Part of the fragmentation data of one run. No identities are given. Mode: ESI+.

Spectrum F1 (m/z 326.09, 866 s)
strong (>30%): 167.00 140.15 279.92
medium (5-30%): 99.39 168.00 326.09 194.88 116.33 65.74 69.74

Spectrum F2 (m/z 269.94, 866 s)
strong (>30%): 269.94 183.94
medium (5-30%): 172.00 168.02 184.94 159.05 155.08 156.08 182.94 125.26

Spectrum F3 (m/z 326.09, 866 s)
strong (>30%): 167.00 279.92 194.88
medium (5-30%): 140.15 99.39 212.84 168.00 238.84 167.99 194.90

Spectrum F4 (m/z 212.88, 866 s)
strong (>30%): 212.88 169.01 170.01 197.90
medium (5-30%): 77.64 122.24 118.32 182.40 143.02 142.00

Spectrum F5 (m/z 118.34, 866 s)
strong (>30%): 72.73
medium (5-30%): 77.53 55.85 73.72 63.66 59.83 118.34
weak (<5%): 73.36

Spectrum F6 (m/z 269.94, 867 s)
strong (>30%): 269.94 183.94
medium (5-30%): 168.02 171.99 184.94 159.06 182.94 191.91 95.49 210.88

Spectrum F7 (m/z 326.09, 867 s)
strong (>30%): 167.00 279.92 140.15
medium (5-30%): 194.88 99.39 280.93 141.14 168.01 184.93 223.84

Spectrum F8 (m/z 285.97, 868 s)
strong (>30%): 285.97
medium (5-30%): 183.94 182.94 197.91 158.05 173.96 156.08 159.05 130.23 162.02

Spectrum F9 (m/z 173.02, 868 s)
strong (>30%): 173.02
medium (5-30%): 117.32 144.14 91.53 79.64 93.53 72.57 173.05 156.08 68.73

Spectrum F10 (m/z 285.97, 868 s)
strong (>30%): 285.97
medium (5-30%): 182.94 183.94 197.91 156.08 159.05 171.99 158.05 154.08 162.02

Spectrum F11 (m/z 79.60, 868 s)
strong (>30%): 64.71 79.60
medium (5-30%): 49.81 66.18 62.75 61.23 63.71
weak (<5%): 62.59

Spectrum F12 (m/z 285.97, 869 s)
strong (>30%): 285.97
medium (5-30%): 182.94 183.94 154.08 159.05 158.05 171.99 197.91 185.91 156.08

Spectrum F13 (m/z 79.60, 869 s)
strong (>30%): 64.71
medium (5-30%): 49.81 79.60 47.85 61.75 62.75 65.71 79.57
weak (<5%): 73.57

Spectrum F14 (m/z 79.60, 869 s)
strong (>30%): 64.71 79.60
medium (5-30%): 61.75 68.67 79.57 51.85 47.85
weak (<5%): 49.81

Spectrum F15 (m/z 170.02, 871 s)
strong (>30%): 93.52 170.02
medium (5-30%): 92.52 89.45 153.09 61.73 88.46 170.00 65.74 155.08

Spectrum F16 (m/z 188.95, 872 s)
strong (>30%): 188.95 171.02
medium (5-30%): 115.33 118.32 172.01 144.12 117.32 155.07
weak (<5%): 169.01 106.42

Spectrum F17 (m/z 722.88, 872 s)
strong (>30%): 578.56 579.58
medium (5-30%): 57.81 236.96 57.84 294.07 91.46 93.53 334.84 95.53

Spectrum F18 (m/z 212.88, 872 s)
strong (>30%): 212.88 169.01 170.01 197.90
medium (5-30%): 144.15 83.63 84.06 128.24 212.91 105.41

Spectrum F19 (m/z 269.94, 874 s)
strong (>30%): 269.94 159.05
medium (5-30%): 171.99 182.94 183.94 130.23 197.91 160.05
weak (<5%): 158.05 68.69

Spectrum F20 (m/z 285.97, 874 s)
strong (>30%): 285.97 144.12 197.91
medium (5-30%): 159.05 185.91 199.88 182.94 186.91 81.51 169.99

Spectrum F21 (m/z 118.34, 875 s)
strong (>30%): 72.73
medium (5-30%): 55.84 69.65 73.72 58.83 56.83 57.83 73.62

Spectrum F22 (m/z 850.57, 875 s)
strong (>30%): 260.83 228.90
medium (5-30%): 70.73 402.66 440.19 228.86 261.83 374.42 671.83 233.77

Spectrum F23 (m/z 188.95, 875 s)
strong (>30%): 188.95 171.02
medium (5-30%): 91.53 143.15 115.33 118.32 169.01 89.53 170.01
weak (<5%): 65.74

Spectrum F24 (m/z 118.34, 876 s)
strong (>30%): 72.73
medium (5-30%): 57.83 76.65 55.84 58.83 118.32

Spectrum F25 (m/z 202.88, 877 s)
strong (>30%): 184.93 202.88
medium (5-30%): 185.93 156.07 77.64 95.42 98.52 130.21 57.74 118.19

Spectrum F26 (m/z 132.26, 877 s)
strong (>30%): 86.62 69.74
medium (5-30%): 91.47 45.92 119.25
weak (<5%): 87.12 72.19

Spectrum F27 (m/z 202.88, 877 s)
strong (>30%): 184.93 202.88
medium (5-30%): 130.23 91.53 115.34 155.07 78.63 129.22 130.21 75.64

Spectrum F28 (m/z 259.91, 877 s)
strong (>30%): 259.91 146.12
medium (5-30%): 174.97 146.41 147.12 133.20 106.42 128.23 130.24 115.33

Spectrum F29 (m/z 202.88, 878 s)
strong (>30%): 202.88 184.93
medium (5-30%): 130.23 130.21 82.59 90.52 185.94 85.49 131.21 83.63

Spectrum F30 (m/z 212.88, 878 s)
strong (>30%): 212.88 169.01
medium (5-30%): 197.90 129.23 170.01 100.42 133.22 99.47 156.07 142.15

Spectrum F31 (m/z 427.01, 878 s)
strong (>30%): 285.03 286.04
medium (5-30%): 57.84 95.53 71.74 279.92 103.43 211.86 67.74 82.63

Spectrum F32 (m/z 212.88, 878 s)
strong (>30%): 212.88
medium (5-30%): 197.90 170.01 169.01 144.15 171.01 143.15 85.49 91.53 71.70

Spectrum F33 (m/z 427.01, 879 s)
strong (>30%): 285.03
medium (5-30%): 57.81 228.97 85.63 286.04 57.84 71.74 95.53 210.99 253.99

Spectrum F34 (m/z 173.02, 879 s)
strong (>30%): 173.02
medium (5-30%): 144.14 67.74 172.99 52.75 106.41 98.43 116.32 144.15 131.22

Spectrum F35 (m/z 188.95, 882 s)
strong (>30%): 188.95 171.01
medium (5-30%): 118.32 116.32 154.08
weak (<5%): 91.53 117.32 172.01 65.74 83.63

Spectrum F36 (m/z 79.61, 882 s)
strong (>30%): 64.71 79.60
medium (5-30%): 63.72 73.63 79.57
weak (<5%): 65.00

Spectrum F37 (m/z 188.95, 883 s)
strong (>30%): 188.95
medium (5-30%): 91.53 171.02 169.01 172.01 117.32 89.53 118.32
weak (<5%): 90.53 143.15

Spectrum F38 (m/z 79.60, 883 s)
strong (>30%): 64.71 79.60
medium (5-30%): 61.75 47.85 61.71 65.68
weak (<5%): 63.71 64.57 64.85

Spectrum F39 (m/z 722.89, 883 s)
strong (>30%): 579.58 578.56 83.63
medium (5-30%): 580.61 218.98 55.84 84.62 123.33 394.56 101.40

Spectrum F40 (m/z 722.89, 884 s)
strong (>30%): 578.56 579.58
medium (5-30%): 69.74 55.85 174.94 179.00 624.80 95.53 356.26 65.68

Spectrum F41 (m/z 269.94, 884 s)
strong (>30%): 269.94 183.94
medium (5-30%): 168.02 171.99 159.05 182.94 184.94 135.25 103.43 104.41

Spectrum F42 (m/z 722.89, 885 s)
strong (>30%): 578.56 579.58 69.74
medium (5-30%): 95.53 55.85 82.64 81.64 83.64 306.71 70.74

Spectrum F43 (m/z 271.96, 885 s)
strong (>30%): 271.96 159.05 172.00
medium (5-30%): 137.10 183.94 213.90 97.53 81.52 160.05 184.94

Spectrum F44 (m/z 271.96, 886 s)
strong (>30%): 271.96 159.05
medium (5-30%): 171.99 160.05 130.23 185.95 120.28
weak (<5%): 144.12 158.05 244.90

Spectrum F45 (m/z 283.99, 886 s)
strong (>30%): 172.00 283.99 159.05
medium (5-30%): 81.51 160.05 145.12 182.94 198.91 158.05 93.52

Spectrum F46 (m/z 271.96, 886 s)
strong (>30%): 271.96 159.05
medium (5-30%): 171.99 130.23 172.99
weak (<5%): 160.05 158.05 81.51 145.12 185.95

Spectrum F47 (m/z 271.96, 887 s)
strong (>30%): 271.96 159.05
medium (5-30%): 172.00 130.23 172.99 120.29
weak (<5%): 158.05 185.95 143.15 144.12

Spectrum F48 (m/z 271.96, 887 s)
strong (>30%): 271.96 159.05 171.99
medium (5-30%): 130.23
weak (<5%): 173.00 158.05 160.05 185.95 120.29 144.12

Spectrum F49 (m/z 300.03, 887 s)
strong (>30%): 300.03
medium (5-30%): 132.20 83.64 159.05 71.74 93.52 184.94 158.05 83.61 142.21

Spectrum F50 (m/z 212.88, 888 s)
strong (>30%): 170.01
medium (5-30%): 70.73 115.33 127.28 197.90 65.74 114.34 141.15 89.54 129.22

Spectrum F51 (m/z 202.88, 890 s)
strong (>30%): 184.93 202.88
medium (5-30%): 77.64 167.00 103.43 130.21 131.22 130.23 98.41 155.07

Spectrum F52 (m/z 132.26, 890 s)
strong (>30%): 86.62 69.74
medium (5-30%): 57.83 119.24

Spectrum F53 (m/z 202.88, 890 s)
strong (>30%): 184.93
medium (5-30%): 82.59 185.93 202.88 105.40 183.93 130.23 153.08 160.94 182.31

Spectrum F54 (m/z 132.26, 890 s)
strong (>30%): 86.62 69.74
medium (5-30%): 61.73 70.73 58.83 132.12 57.83 91.46 84.58
weak (<5%): 71.72

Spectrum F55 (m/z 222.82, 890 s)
strong (>30%): 206.83
medium (5-30%): 160.93 73.68 68.62 75.64 190.84 115.28 207.84 179.89 207.82

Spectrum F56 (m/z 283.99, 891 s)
strong (>30%): 283.99 159.05
medium (5-30%): 171.99 130.23 182.94 158.05 197.91 160.05 183.94
weak (<5%): 144.12

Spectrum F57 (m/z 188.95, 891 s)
strong (>30%): 188.95 171.02
medium (5-30%): 91.53 118.32 144.15 128.23 143.15 142.15 154.08 117.32

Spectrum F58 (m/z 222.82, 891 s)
strong (>30%): 206.82 133.16
medium (5-30%): 207.82 115.28 119.25 164.94 137.13 222.89 162.90 98.48

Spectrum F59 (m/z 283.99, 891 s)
strong (>30%): 283.99
medium (5-30%): 159.05 172.00 130.23 182.94 160.05 183.94 158.05
weak (<5%): 197.91 185.95

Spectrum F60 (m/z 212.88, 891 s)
strong (>30%): 212.88 170.01
medium (5-30%): 197.90 118.32 169.01 155.07 57.74 87.61 198.90 75.65

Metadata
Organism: Pseudomonas aeruginosa
Acquired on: timsTOF Pro
Time: grown to OD600 about 2
Method: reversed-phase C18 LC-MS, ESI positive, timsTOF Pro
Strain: isolate MHH16050
Material: bacterial cell pellet
Medium: LB medium
Extract: methanol
Project: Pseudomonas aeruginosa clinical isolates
